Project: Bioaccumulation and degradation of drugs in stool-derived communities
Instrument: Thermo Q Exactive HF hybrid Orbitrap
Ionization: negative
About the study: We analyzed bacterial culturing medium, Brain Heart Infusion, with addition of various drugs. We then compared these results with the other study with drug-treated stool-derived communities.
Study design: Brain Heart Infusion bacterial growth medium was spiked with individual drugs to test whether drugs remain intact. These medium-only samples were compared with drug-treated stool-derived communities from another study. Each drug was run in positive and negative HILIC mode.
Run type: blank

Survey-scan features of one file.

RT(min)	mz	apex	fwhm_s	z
1.34	233.0242	2.9e4	3	-
1.34	161.0024	2.9e4	3	-
1.34	163.0206	2.9e4	6	-
1.34	119.0243	2.6e4	2	-
1.34	120.0559	2.5e4	2	-
1.34	143.0707	3.5e4	12	-
1.34	289.0288	3.4e4	3	-
1.34	329.0431	3.2e4	6	-
1.34	292.2033	2.8e4	6	-
1.34	324.9930	2.7e4	2	-
1.35	369.0356	7.0e4	28	-
1.35	112.9899	6.9e4	3	-
1.35	307.0198	4.4e4	44	-
1.35	200.9496	4.1e4	16	-
1.35	206.9885	3.6e4	4	-
1.35	609.5580	3.1e4	10	-
1.35	132.9899	2.7e4	7	-
1.35	123.0557	2.1e4	2	-
1.35	203.0557	5.2e4	16	-
1.35	231.0069	3.6e4	18	-
1.36	113.9254	6.7e4	37	-
1.36	122.9748	3.5e4	7	-
1.36	263.0351	3.4e4	4	-
1.36	164.0348	3.2e4	9	-
1.36	431.0528	3.0e4	1	-
1.36	91.0293	2.6e4	6	-
1.36	148.9182	3.6e4	6	-
1.36	61.9964	3.1e4	9	-
1.36	427.0218	2.8e4	1	-
1.37	92.9271	5.0e4	24	-
1.37	80.9740	3.0e4	2	-
1.37	112.9631	1.7e5	2	-
1.37	120.9899	3.3e4	7	-
1.37	465.0182	2.8e4	4	-
1.37	353.0050	2.7e4	2	-
1.38	275.9061	3.9e4	2	-
1.38	341.0252	3.5e4	2	-
1.38	118.9249	2.9e4	6	-
1.38	139.0004	2.9e4	5	-
1.38	159.9385	2.7e4	6	-
1.38	391.0225	2.6e4	3	-
1.38	130.9566	3.8e4	20	-
1.38	327.8590	3.2e4	2	-
1.38	82.0402	2.4e4	2	-
1.39	286.9961	5.1e4	45	-
1.39	397.0305	4.9e4	49	-
1.39	243.0066	4.1e4	6	-
1.39	134.8939	4.0e4	39	-
1.39	447.1345	3.6e4	4	-
1.39	219.0448	2.9e4	2	-
1.39	144.0408	2.8e4	6	-
1.39	115.9429	2.6e4	6	-
1.39	216.9927	2.5e4	2	-
1.39	389.0248	2.5e4	2	-
1.39	251.0592	2.2e4	1	-
1.39	278.1878	3.6e4	7	-
1.39	449.0436	3.4e4	12	-
1.39	196.0224	3.3e4	3	-
1.39	215.0560	3.1e4	4	-
1.39	247.0200	3.1e4	3	-
1.39	387.8424	3.1e4	5	-
1.39	126.0189	2.8e4	2	-
1.39	279.8566	2.5e4	5	-
1.39	98.9383	6.3e4	39	-
1.39	124.9542	4.3e4	5	-
1.39	581.5266	3.6e4	14	-
1.39	150.0012	3.3e4	8	-
1.39	77.0035	3.1e4	3	-
1.39	405.0379	2.9e4	3	-
1.39	198.9539	2.9e4	4	-
1.39	479.0341	2.7e4	4	-
1.39	120.0559	2.6e4	1	-
1.40	104.9530	3.3e4	5	-
1.40	201.0177	3.0e4	3	-
1.40	174.9637	2.9e4	7	-
1.40	254.9898	4.9e4	46	-
1.40	238.9949	3.4e4	18	-
1.40	215.0093	2.9e4	5	-
1.41	117.9183	3.7e4	36	-
1.41	389.0059	3.1e4	12	-
1.41	130.0587	3.0e4	7	-
1.41	169.0865	2.5e4	2	-
1.41	105.0181	2.4e4	2	-
1.41	118.9918	5.6e4	52	-
1.41	94.9242	4.1e4	15	-
1.41	256.8221	3.0e4	5	-
1.41	164.9963	2.7e4	2	-
1.42	393.0189	3.4e4	10	-
1.42	90.9327	3.2e4	17	-
1.42	324.9928	2.9e4	2	-
1.42	461.0433	2.4e4	2	-
1.42	212.9105	3.3e4	25	-
1.42	415.0401	2.7e4	3	-
1.43	433.0315	3.3e4	16	-
1.43	253.0749	3.0e4	5	-
1.43	199.0972	2.9e4	7	-
1.43	362.7794	2.9e4	3	-
1.43	142.9919	2.9e4	9	-
1.43	477.0378	2.4e4	2	-
1.43	261.0180	4.2e4	21	-
1.43	417.0371	3.8e4	34	-
1.43	437.0238	3.7e4	18	-
1.43	150.0012	3.3e4	3	-
1.43	199.0019	3.2e4	2	-
1.43	174.9258	3.2e4	6	-
1.43	147.0057	3.1e4	8	-
1.43	453.0187	3.0e4	1	-
1.43	292.2034	2.7e4	6	-
1.44	94.9798	6.7e4	47	-
1.44	347.0337	5.6e4	49	-
1.44	215.8766	4.2e4	32	-
1.44	242.9070	3.0e4	9	-
1.44	469.0306	2.7e4	8	-
1.44	137.0237	9.3e4	7	-
1.44	285.0369	4.2e4	16	-
1.44	383.0344	3.3e4	26	-
1.44	467.0343	3.3e4	3	-
1.44	237.0155	3.2e4	2	-
1.44	65.0135	3.0e4	3	-
1.44	120.9899	2.9e4	2	-
1.44	163.0206	2.8e4	4	-
1.44	152.0346	2.8e4	5	-
1.45	164.9963	3.4e4	2	-
1.45	77.0035	3.3e4	3	-
1.45	433.0121	3.3e4	13	-
1.45	153.8679	3.3e4	4	-
1.45	119.0243	3.3e4	2	-
1.45	125.0048	2.9e4	2	-
1.45	383.0514	3.4e4	7	-
1.45	375.8449	3.2e4	2	-
1.45	341.0249	3.1e4	5	-
1.46	339.2000	1.2e5	21	-
1.46	146.9867	6.9e4	46	-
1.46	90.9876	6.6e4	5	-
1.46	271.0016	5.1e4	28	-
1.46	356.9997	4.9e4	27	-
1.46	203.0133	4.5e4	19	-
1.46	325.0306	4.0e4	12	-
1.46	299.0773	3.7e4	8	-
1.46	357.0180	3.3e4	8	-
1.46	329.0431	3.2e4	3	-
1.46	431.0522	2.7e4	5	-
1.46	259.8163	1.3e5	37	-
1.46	173.0025	8.9e4	74	-
1.46	308.9983	6.3e4	38	-
1.46	235.0198	4.7e4	28	-
1.46	233.0042	4.5e4	31	-
1.46	245.0238	4.4e4	4	-
1.46	269.0420	4.3e4	24	-
1.46	162.9980	4.3e4	9	-
1.46	297.0176	4.2e4	6	-
1.46	399.0275	4.1e4	20	-
1.46	128.0093	4.1e4	5	-
1.46	407.0343	4.0e4	3	-
1.46	377.0440	4.0e4	9	-
1.46	334.9972	4.0e4	28	-
1.46	309.0190	3.7e4	3	-
1.46	379.0223	3.6e4	7	-
1.46	409.0308	3.5e4	7	-
1.46	179.0120	3.4e4	2	-
1.46	349.0493	3.3e4	4	-
1.46	126.0189	3.3e4	7	-
1.46	331.0025	3.1e4	3	-
1.46	197.0024	3.0e4	1	-
1.46	421.0310	2.8e4	3	-
1.46	451.0225	2.7e4	4	-
1.46	425.0250	2.7e4	2	-
1.46	315.0276	9.0e4	46	-
1.46	293.1760	8.1e4	45	-
1.46	200.9979	7.2e4	57	-
1.46	213.0149	6.4e4	16	-
1.46	317.0231	6.0e4	26	-
1.46	253.0305	6.0e4	43	-
1.46	351.0283	5.7e4	22	-
1.46	263.0142	4.9e4	42	-
1.46	353.0055	4.6e4	4	-
1.46	379.0399	4.4e4	39	-
1.46	345.0376	4.1e4	36	-
1.46	336.9931	4.1e4	19	-
1.46	391.0229	3.7e4	13	-
1.46	183.0070	3.7e4	7	-
1.46	451.0395	3.4e4	34	-
1.46	298.9430	3.4e4	3	-
1.46	200.0337	2.9e4	3	-
1.46	94.0290	2.8e4	4	-
1.47	274.9962	5.8e4	20	-
1.47	395.0344	4.9e4	30	-
1.47	311.0152	4.7e4	29	-
1.47	411.0462	4.7e4	25	-
1.47	373.0317	4.0e4	3	-
1.47	225.0154	3.9e4	10	-
1.47	185.0025	3.9e4	13	-
1.47	234.1578	3.7e4	3	-
1.47	361.0313	3.7e4	7	-
1.47	161.0024	3.5e4	7	-
1.47	206.9882	3.3e4	8	-
1.47	477.0381	3.3e4	9	-
1.47	102.9311	3.2e4	1	-
1.47	409.0501	3.2e4	3	-
1.47	216.9927	2.7e4	3	-
1.47	413.0421	2.6e4	3	-
1.47	80.9740	2.8e4	3	-
1.48	166.9956	4.0e4	9	-
1.48	148.0209	3.1e4	6	-
1.48	114.0552	3.0e4	7	-
1.48	192.9325	2.7e4	3	-
1.48	184.0069	2.6e4	6	-
1.48	251.0148	6.1e4	29	-
1.48	189.0174	6.0e4	29	-
1.48	253.0104	5.9e4	17	-
1.48	187.0182	5.8e4	51	-
1.48	325.0115	4.7e4	12	-
1.48	417.0187	4.5e4	14	-
1.48	361.0121	4.1e4	32	-
1.48	140.9962	4.0e4	22	-
1.48	293.0248	3.8e4	13	-
1.48	295.0409	3.7e4	5	-
1.48	92.0245	3.7e4	7	-
1.48	299.0324	3.6e4	14	-
1.48	316.8744	3.6e4	5	-
1.48	365.0074	3.6e4	11	-
1.48	152.0347	3.4e4	4	-
1.48	242.9896	3.4e4	5	-
1.48	272.9995	3.3e4	2	-
1.48	495.0285	2.8e4	2	-
1.48	423.0286	2.7e4	2	-
1.48	100.9524	2.5e4	2	-
1.49	325.1844	2.0e5	13	1
1.49	237.0354	7.0e4	21	-
1.49	248.9604	6.2e4	10	-
1.49	217.0127	5.6e4	28	-
1.49	285.0001	4.9e4	23	-
1.49	343.0212	4.9e4	50	-
1.49	265.0306	4.2e4	31	-
1.49	267.0261	3.9e4	15	-
1.49	221.8422	3.3e4	5	-
1.49	340.2032	3.1e4	2	-
1.49	250.9949	2.9e4	2	-
1.49	217.0715	2.9e4	2	-
1.49	479.0346	2.9e4	2	-
1.49	421.0127	2.9e4	4	-
1.49	379.0027	2.7e4	4	-
1.49	137.0236	8.9e4	3	-
1.49	319.0211	5.3e4	17	-
1.49	102.0188	3.4e4	5	-
1.49	173.1178	3.3e4	6	-
1.49	117.0742	2.7e4	5	-
1.50	135.0056	5.5e4	39	-
1.50	413.0251	5.0e4	21	-
1.50	249.0191	4.7e4	40	-
1.50	377.0242	3.9e4	28	-
1.50	355.0033	3.7e4	9	-
1.50	359.0162	3.6e4	12	-
1.50	415.0411	3.5e4	9	-
1.50	399.0462	2.9e4	2	-
1.50	197.0067	2.6e4	3	-
1.50	82.0402	2.5e4	4	-
1.50	453.0188	2.4e4	3	-
1.51	319.2313	1.1e5	7	-
1.51	345.0178	4.1e4	45	-
1.51	329.0255	4.1e4	3	-
1.51	401.0060	4.0e4	23	-
1.51	296.9989	4.0e4	14	-
1.51	315.0090	3.9e4	27	-
1.51	431.0159	3.8e4	28	-
1.51	219.0448	3.6e4	4	-
1.51	463.0227	3.5e4	10	-
1.51	431.0338	3.3e4	6	-
1.51	144.0408	2.9e4	2	-
1.51	409.0136	2.7e4	4	-
1.51	180.9725	1.1e5	35	-
1.51	369.0192	5.6e4	30	-
1.51	191.9280	5.5e4	3	-
1.51	190.8803	4.2e4	25	-
1.51	349.0298	3.6e4	17	-
1.51	333.0547	2.6e4	3	-
1.51	439.0229	2.4e4	3	-
1.52	138.0189	1.5e5	92	-
1.52	301.0483	4.6e4	37	-
1.52	327.0268	3.5e4	12	-
1.52	391.0399	2.6e4	3	-
1.52	305.2157	2.2e5	8	-
1.52	297.1532	8.5e4	8	-
1.52	153.0161	4.3e4	8	-
1.52	145.0075	4.1e4	25	-
1.52	120.9899	4.0e4	11	-
1.52	385.0124	3.7e4	5	-
1.52	192.9925	3.5e4	20	-
1.52	228.9920	3.1e4	2	-
1.52	427.0223	2.9e4	9	-
1.52	253.0750	2.8e4	5	-
1.53	204.9927	7.1e4	23	-
1.53	278.1877	6.6e4	7	-
1.53	162.0165	3.4e4	9	-
1.53	199.0019	3.2e4	7	-
1.53	377.0067	3.0e4	3	-
1.53	395.0156	3.0e4	4	-
1.53	121.0399	2.9e4	3	-
1.53	130.9567	2.7e4	3	-
1.53	297.0367	4.7e4	46	-
1.53	248.9990	3.3e4	5	-
1.53	121.0099	2.8e4	4	-
1.53	451.0223	2.8e4	6	-
1.54	306.2191	4.6e4	5	-
1.54	341.0257	3.5e4	3	-
1.54	373.0318	3.0e4	6	-
1.54	451.0398	2.9e4	10	-
1.54	339.0273	2.8e4	3	-
1.54	201.0178	2.4e4	2	-
1.55	182.0064	4.2e4	5	-
1.55	164.9964	2.7e4	11	-
1.55	189.0765	2.7e4	2	-
1.55	357.0372	2.6e4	3	-
1.55	292.2035	5.6e4	7	-
1.55	325.0308	3.6e4	4	-
1.55	409.0311	3.1e4	1	-
1.55	163.8968	3.0e4	3	-
1.55	272.9997	2.8e4	7	-
1.55	242.1761	2.6e4	4	-
1.55	137.0237	8.6e4	3	-
1.55	337.0122	4.8e4	46	-
1.55	295.0206	4.0e4	34	-
1.55	118.0402	3.7e4	15	-
1.55	181.0250	3.7e4	3	-
1.55	196.0223	3.3e4	9	-
1.55	454.8289	2.4e4	2	-
1.55	147.0057	2.3e4	2	-
1.56	185.0815	3.6e4	20	-
1.56	125.0048	3.5e4	5	-
1.56	92.0245	3.3e4	7	-
1.56	120.0559	2.9e4	4	-
1.56	115.0028	5.4e4	11	-
1.56	419.0161	4.1e4	19	-
1.56	181.0114	4.1e4	7	-
1.56	187.9283	3.6e4	18	-
1.56	368.9994	3.0e4	5	-
1.56	297.0183	2.9e4	6	-
1.57	243.0066	4.7e4	8	-
1.57	187.0020	3.8e4	18	-
1.57	94.0289	3.3e4	7	-
1.57	251.0592	3.2e4	6	-
1.57	296.9986	3.1e4	5	-
1.57	247.0197	2.9e4	4	-
1.57	233.0242	2.6e4	8	-
1.57	407.0345	2.6e4	1	-
1.57	167.0155	3.5e4	3	-
1.57	183.0069	3.2e4	3	-
1.57	263.0349	2.9e4	2	-
1.57	379.0028	2.7e4	3	-
1.57	467.0343	2.6e4	3	-
1.58	479.0346	2.9e4	5	-
1.58	142.9954	5.5e4	15	-
1.58	305.0052	4.5e4	42	-
1.58	185.0025	3.2e4	11	-
1.58	130.9567	2.7e4	5	-
1.58	199.0971	2.6e4	2	-
1.58	83.0242	2.3e4	5	-
1.59	387.0101	4.6e4	27	-
1.59	309.0194	3.1e4	9	-
1.59	229.0094	5.2e4	7	-
1.59	385.0126	3.3e4	8	-
1.59	401.0059	3.3e4	5	-
1.59	316.8743	3.0e4	3	-
1.59	329.0433	2.3e4	3	-
1.60	273.8911	3.1e4	3	-
1.60	363.0089	3.0e4	3	-
1.60	163.0206	2.2e4	2	-
1.61	229.1555	3.9e4	4	-
1.61	100.9526	3.7e4	25	-
1.61	187.0383	3.6e4	8	-
1.61	223.9084	3.3e4	6	-
1.61	242.9895	3.2e4	4	-
1.61	155.8735	2.9e4	5	-
1.61	143.0343	2.9e4	12	-
1.61	293.0066	2.8e4	2	-
1.61	161.0024	2.8e4	3	-
1.61	183.0069	2.7e4	1	-
1.61	343.0029	2.7e4	6	-
1.61	215.0509	2.5e4	4	-
1.61	449.0254	2.4e4	4	-
1.61	190.8793	5.8e4	11	-
1.61	219.8451	2.6e4	3	-
1.62	153.0299	5.2e4	11	-
1.62	355.0035	3.2e4	3	-
1.62	124.9542	3.2e4	5	-
1.62	389.0257	3.2e4	3	-
1.62	152.0347	2.3e4	5	-
1.62	265.8774	1.1e5	18	-
1.62	283.0017	4.2e4	27	-
1.62	252.9940	3.2e4	7	-
1.62	197.0025	2.9e4	2	-
1.63	91.0193	7.6e4	5	-
1.63	267.0098	6.8e4	53	-
1.63	180.0661	6.8e4	84	-
1.63	435.0280	4.0e4	15	-
1.63	359.0165	3.5e4	29	-
1.63	136.0397	3.5e4	35	-
1.63	143.0707	3.4e4	23	-
1.63	377.0440	3.3e4	7	-
1.63	349.0301	3.2e4	6	-
